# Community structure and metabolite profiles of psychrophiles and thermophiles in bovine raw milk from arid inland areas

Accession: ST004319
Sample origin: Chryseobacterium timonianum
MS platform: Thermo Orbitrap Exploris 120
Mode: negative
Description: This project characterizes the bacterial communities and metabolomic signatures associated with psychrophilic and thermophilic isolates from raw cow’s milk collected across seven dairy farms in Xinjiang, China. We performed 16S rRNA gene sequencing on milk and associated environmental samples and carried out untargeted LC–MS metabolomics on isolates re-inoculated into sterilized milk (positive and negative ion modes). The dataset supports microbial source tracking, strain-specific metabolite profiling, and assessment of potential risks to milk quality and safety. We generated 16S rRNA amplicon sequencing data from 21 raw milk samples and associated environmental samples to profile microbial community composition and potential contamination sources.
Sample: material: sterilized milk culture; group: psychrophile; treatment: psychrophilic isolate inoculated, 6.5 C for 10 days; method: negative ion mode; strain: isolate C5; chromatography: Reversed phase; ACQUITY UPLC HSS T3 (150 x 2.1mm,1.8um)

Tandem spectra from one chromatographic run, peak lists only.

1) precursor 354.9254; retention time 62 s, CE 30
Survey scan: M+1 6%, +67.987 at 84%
strong (>30%): 218.9507
medium (5-30%): 53.5007 55.1444 65.7581 270.4552 311.0468 88.7007 145.5933 83.1181

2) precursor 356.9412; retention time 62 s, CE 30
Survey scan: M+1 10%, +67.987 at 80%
strong (>30%): 112.9859 99.9209 52.8060 81.7908 79.4900

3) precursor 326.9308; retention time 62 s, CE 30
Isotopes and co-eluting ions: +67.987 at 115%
strong (>30%): 190.9557 213.9260 276.9618 83.1236

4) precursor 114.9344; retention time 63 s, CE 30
strong (>30%): 114.9346
medium (5-30%): 44.9983 40.9515

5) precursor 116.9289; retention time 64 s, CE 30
strong (>30%): 116.9290
weak (<5%): 99.9261 73.0298

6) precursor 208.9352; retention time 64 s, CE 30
strong (>30%): 105.4957 193.5628

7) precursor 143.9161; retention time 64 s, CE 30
strong (>30%): 99.9262
medium (5-30%): 143.9157 49.4364

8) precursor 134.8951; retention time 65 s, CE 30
strong (>30%): 134.8951
medium (5-30%): 70.0289 93.1074

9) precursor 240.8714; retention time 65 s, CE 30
strong (>30%): 240.8712 173.0458
medium (5-30%): 101.7401 87.4995 96.7099 152.2428 163.6274 51.2210

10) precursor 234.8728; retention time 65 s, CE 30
strong (>30%): 234.8736
medium (5-30%): 52.2329 133.1195 71.7704 62.4545

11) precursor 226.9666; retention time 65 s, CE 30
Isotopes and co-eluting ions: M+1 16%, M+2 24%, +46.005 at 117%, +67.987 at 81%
strong (>30%): 158.9788 173.7752

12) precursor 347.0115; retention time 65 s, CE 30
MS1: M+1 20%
strong (>30%): 107.0202 316.7844 129.0184 278.0443 244.9522 280.9951 314.0124 238.8196 298.2139 80.0365 224.0829 96.0169 139.8258 65.0133 183.1466 192.1224 299.8534 162.0757 98.9444 107.1352 196.1212 195.1263 85.0962 190.8207 257.0105 70.0247 97.8976 75.9921

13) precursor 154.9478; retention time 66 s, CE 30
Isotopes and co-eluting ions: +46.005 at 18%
strong (>30%): 154.9479 111.0206
medium (5-30%): 41.0148 116.3900 46.1997 65.3602

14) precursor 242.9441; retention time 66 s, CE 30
strong (>30%): 146.9619 174.9563 66.9753

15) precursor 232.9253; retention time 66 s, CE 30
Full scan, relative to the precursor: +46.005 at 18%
strong (>30%): 232.9258 214.9155 83.0500 196.1195 72.0852 54.9255

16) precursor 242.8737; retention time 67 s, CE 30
strong (>30%): 242.8736 174.9563 74.0339 184.1621

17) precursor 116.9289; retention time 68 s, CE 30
strong (>30%): 116.9289
weak (<5%): 99.9261 73.0299

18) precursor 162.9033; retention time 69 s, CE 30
strong (>30%): 162.9047 82.0305 45.1008 42.6703

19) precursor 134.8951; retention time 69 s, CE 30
strong (>30%): 134.8952
weak (<5%): 71.2456 88.2236

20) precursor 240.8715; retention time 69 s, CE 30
strong (>30%): 240.8720
medium (5-30%): 222.8606 189.9511

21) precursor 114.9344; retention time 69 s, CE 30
strong (>30%): 114.9346
medium (5-30%): 54.4344

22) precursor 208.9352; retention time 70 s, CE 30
strong (>30%): 102.8722 94.9138 138.3464 52.2037 86.0912 48.7692 94.4233

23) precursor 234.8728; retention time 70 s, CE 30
strong (>30%): 234.8731
medium (5-30%): 166.1946 53.9303 69.9139

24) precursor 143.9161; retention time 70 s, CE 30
strong (>30%): 99.9261 143.9163
weak (<5%): 100.0767 71.0142 59.0142 85.0298 99.0457

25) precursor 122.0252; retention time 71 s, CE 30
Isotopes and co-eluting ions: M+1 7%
strong (>30%): 122.0253
medium (5-30%): 94.0302

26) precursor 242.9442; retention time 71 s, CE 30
strong (>30%): 174.9572 93.8801 96.7879 114.6099 52.2312

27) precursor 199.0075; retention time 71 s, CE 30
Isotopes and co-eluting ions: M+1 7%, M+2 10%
strong (>30%): 199.0082 47.8283 170.9703
medium (5-30%): 68.8433 162.2220

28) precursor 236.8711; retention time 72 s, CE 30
strong (>30%): 236.8709
medium (5-30%): 54.5582 99.7536 153.1897 85.3775

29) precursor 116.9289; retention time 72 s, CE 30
strong (>30%): 116.9290
weak (<5%): 99.9261 73.0298

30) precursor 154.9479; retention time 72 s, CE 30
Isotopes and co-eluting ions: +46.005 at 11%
strong (>30%): 154.9485 111.0204 120.4176 126.3699 108.2588 55.8023
